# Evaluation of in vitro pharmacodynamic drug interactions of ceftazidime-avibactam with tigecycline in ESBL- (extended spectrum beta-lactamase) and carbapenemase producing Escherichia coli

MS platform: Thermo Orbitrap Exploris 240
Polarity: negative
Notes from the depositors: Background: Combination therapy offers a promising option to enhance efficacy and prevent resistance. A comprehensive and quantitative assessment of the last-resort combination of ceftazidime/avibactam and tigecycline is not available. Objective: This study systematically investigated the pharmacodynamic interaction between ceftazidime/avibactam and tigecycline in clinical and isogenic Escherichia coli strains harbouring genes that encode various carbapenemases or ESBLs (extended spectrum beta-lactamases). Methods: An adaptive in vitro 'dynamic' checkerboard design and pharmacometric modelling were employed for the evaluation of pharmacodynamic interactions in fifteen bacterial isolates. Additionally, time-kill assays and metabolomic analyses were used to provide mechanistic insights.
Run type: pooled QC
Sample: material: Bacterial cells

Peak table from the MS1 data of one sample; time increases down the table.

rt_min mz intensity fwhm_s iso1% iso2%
7.26 123.9022 8.9e5 8 - -
7.26 138.8603 2.2e5 49 - -
7.26 365.8957 2.0e5 5 - -
7.26 367.8927 1.5e5 6 - -
7.27 136.8633 1.5e6 4 - -
7.27 201.0256 6.0e5 18 - -
7.27 244.9654 3.4e5 16 - -
7.27 236.9713 1.9e5 16 - -
7.27 232.9755 1.1e5 14 - -
7.27 203.0232 9.2e4 19 - -
7.28 201.8021 1.1e6 5 - -
7.28 193.8157 6.4e5 4 - -
7.28 92.9280 2.6e5 3 - -
7.28 125.8992 2.4e5 19 - -
7.28 203.7993 9.7e4 6 - -
7.29 153.8688 1.4e6 4 - -
7.29 155.8658 1.0e6 4 - -
7.29 138.8603 3.2e5 11 - -
7.29 187.8611 2.2e5 7 - -
7.29 189.8582 1.8e5 6 - -
7.29 157.8628 1.3e5 3 - -
7.29 154.8689 1.1e5 7 - -
7.29 297.2435 9.0e4 29 - -
7.29 156.8659 8.9e4 5 - -
7.30 134.8662 1.4e6 14 - -
7.30 229.0830 5.7e5 3 - -
7.30 125.9004 3.9e5 20 - -
7.30 172.8616 2.1e5 4 - -
7.30 119.9471 1.9e5 9 - -
7.30 216.9251 1.7e5 10 - -
7.30 127.8974 1.5e5 8 - -
7.30 171.8310 1.4e5 4 - -
7.30 218.9222 1.4e5 11 - -
7.30 284.7751 8.5e4 2 - -
7.31 255.8222 1.9e6 4 - -
7.31 259.8162 6.0e5 4 - -
7.31 169.8338 5.3e5 6 - -
7.31 178.8232 4.5e5 4 - -
7.31 172.8264 3.8e5 3 - -
7.31 171.0664 2.2e5 4 - -
7.31 261.8923 2.2e5 6 - -
7.31 263.8894 2.1e5 6 - -
7.31 299.8662 1.7e5 5 - -
7.31 172.7985 1.7e5 4 - -
7.31 297.8692 1.6e5 4 - -
7.31 221.8424 1.4e5 5 - -
7.31 253.8268 1.3e5 4 - -
7.31 209.9491 1.3e5 6 - -
7.31 193.8540 1.2e5 2 - -
7.31 204.0878 1.1e5 3 - -
7.31 191.8563 9.3e4 5 - -
7.31 256.8220 8.3e4 5 - -
7.32 134.8948 2.0e6 13 - -
7.32 257.8192 1.7e6 4 - -
7.32 175.8284 9.8e5 4 - -
7.32 165.8375 9.8e5 11 - -
7.32 167.8369 6.8e5 4 - -
7.32 194.9060 3.8e5 6 - -
7.32 189.8615 3.6e5 4 - -
7.32 167.8346 3.5e5 7 - -
7.32 329.1526 3.2e5 5 28 26
7.32 219.8455 2.5e5 4 - -
7.32 172.8005 2.3e5 4 - -
7.32 191.8587 1.8e5 2 - -
7.32 178.8266 1.5e5 4 - -
7.32 177.8254 1.4e5 4 - -
7.32 258.8190 1.4e5 3 - -
7.32 137.8920 8.4e4 7 - -
7.33 166.8352 1.8e6 6 - -
7.33 166.8366 1.2e6 6 - -
7.33 161.8425 1.1e6 29 - -
7.33 293.1760 1.1e6 23 20 -
7.33 159.8454 9.6e5 29 - -
7.33 136.8918 6.0e5 32 - -
7.33 157.9084 5.9e5 8 - -
7.33 182.9301 4.7e5 6 14 37
7.33 172.8255 4.0e5 4 - -
7.33 265.0377 3.7e5 4 - -
7.33 173.0043 2.9e5 4 - -
7.33 132.9003 1.4e5 6 - -
7.33 440.9924 1.2e5 6 - -
7.33 203.1039 1.0e5 3 - -
7.33 221.1547 9.3e4 6 - -
7.34 155.9113 6.5e5 9 - -
7.34 300.9681 3.2e5 20 - -
7.34 170.9113 1.1e5 41 - -
7.36 61.0181 1.8e6 7 - -
7.36 174.9642 1.3e5 4 - -
7.36 144.8699 1.1e5 19 - -
7.38 136.8633 1.1e6 3 - -
7.39 130.8894 6.1e5 12 12 38
7.39 128.8923 5.8e5 12 - -
7.39 152.9368 8.7e4 33 - -
7.40 257.1144 2.9e5 6 20 -
7.40 158.9393 1.5e5 33 - -
7.41 146.8669 1.1e5 20 - -
7.42 169.8338 2.2e5 7 - -
7.42 156.9123 1.6e5 18 - -
7.42 129.8931 8.5e4 9 - -
7.43 60.0173 2.0e6 2 - -
7.43 94.9251 7.4e5 9 - -
7.44 136.8633 9.8e5 4 - -
7.44 168.8392 2.8e5 3 - -
7.44 170.8395 1.4e5 6 - -
7.45 206.0494 9.8e4 5 - -
7.46 257.9249 1.9e5 14 - -
7.46 275.9354 1.4e5 16 - -
7.46 168.9143 1.1e5 43 - -
7.46 434.8930 8.7e4 14 - -
7.47 330.9191 1.0e6 17 25 50
7.47 404.9424 9.3e4 11 - -
7.48 276.9317 4.8e5 17 - -
7.48 128.0355 4.5e5 2 - -
7.48 185.0835 3.3e5 2 - -
7.48 277.9314 9.0e4 14 - -
7.49 60.0173 1.6e6 3 - -
7.49 61.0182 1.2e6 4 - -
7.49 172.9580 6.7e5 16 - -
7.49 258.9211 6.1e5 16 - -
7.49 253.9418 9.6e4 16 - -
7.50 173.8314 1.1e6 8 - -
7.50 276.9780 8.4e5 19 - -
7.50 313.9085 2.0e5 18 - -
7.50 199.9540 1.5e5 17 21 -
7.50 96.9697 1.4e5 16 - -
7.50 222.9681 1.2e5 21 - -
7.50 380.9060 1.0e5 15 - -
7.50 175.0013 8.5e4 11 - -
7.50 217.0485 8.3e4 13 - -
7.51 92.9281 1.4e6 13 - -
7.51 136.8633 9.1e5 3 - -
7.51 278.9750 3.1e5 20 - -
7.51 280.0096 1.5e5 11 - -
7.51 287.9116 8.9e4 13 - -
7.52 134.8950 1.3e6 6 - -
7.52 185.0836 5.8e5 6 - -
7.52 321.9508 4.5e5 6 - -
7.52 323.9483 2.6e5 6 - -
7.52 241.0306 2.0e5 12 - -
7.52 154.9476 1.8e5 14 - -
7.52 282.0067 1.6e5 10 - -
7.52 319.0079 1.5e5 13 - -
7.52 277.9779 1.3e5 19 - -
7.52 368.0383 1.2e5 8 - -
7.52 233.9243 9.4e4 15 - -
7.52 197.0569 9.2e4 5 - -
7.53 222.0636 7.8e5 8 3 38
7.53 250.9817 6.5e5 16 - -
7.53 315.9566 4.9e5 8 - -
7.53 319.9539 3.2e5 6 - -
7.53 260.0194 3.1e5 7 - -
7.53 215.0329 2.9e5 14 - -
7.53 244.0455 2.8e5 6 - -
7.53 336.8987 1.9e5 19 - -
7.53 314.9580 1.8e5 8 - -
7.53 234.9312 1.7e5 17 - -
7.53 169.0604 1.5e5 8 - -
7.53 262.0166 1.3e5 6 - -
7.53 174.9643 1.2e5 11 - -
7.53 203.1039 1.2e5 6 - -
7.53 231.0719 1.2e5 8 - -
7.53 217.0299 1.1e5 13 - -
7.53 70.9461 1.1e5 20 - -
7.53 246.0425 1.0e5 8 - -
7.53 310.9626 8.9e4 6 - -
7.53 243.0276 8.4e4 14 - -
7.54 198.9545 1.4e6 16 - -
7.54 180.0668 1.1e6 8 10 -
7.54 133.0522 8.9e5 4 - -
7.54 313.9601 6.3e5 8 - -
7.54 252.9417 5.3e5 16 - -
7.54 314.9055 3.1e5 18 - -
7.54 317.9528 2.3e5 8 - -
7.54 300.0409 2.1e5 6 - -
7.54 145.0508 1.5e5 11 - -
7.54 316.9548 1.5e5 8 - -
7.54 166.9839 1.5e5 18 - -
7.54 222.9908 1.4e5 21 - -
7.54 325.9462 1.1e5 6 - -
7.54 268.9014 1.0e5 14 - -
7.54 333.9159 9.1e4 16 - -
7.54 264.0641 8.9e4 6 - -
7.54 356.9158 8.8e4 12 - -
7.54 280.9378 8.7e4 15 - -
7.54 200.9513 8.6e4 11 - -
7.54 411.1371 8.5e4 6 - -
7.55 199.0457 2.9e5 11 - -
7.55 196.9945 1.5e5 14 - -
7.55 236.1055 1.0e5 14 - -
7.56 229.0831 1.3e6 6 12 -
7.56 197.9581 3.3e5 15 - -
7.56 185.0569 2.1e5 6 - -
7.56 154.0607 1.1e5 9 - -
7.56 328.1688 1.0e5 14 - -
7.57 117.0195 1.1e6 9 5 -
7.57 94.9251 9.2e5 9 - -
7.57 232.9248 3.9e5 18 - -
7.57 252.9787 2.6e5 15 - -
7.57 254.9387 2.5e5 13 - -
7.57 251.9453 1.4e5 17 - -
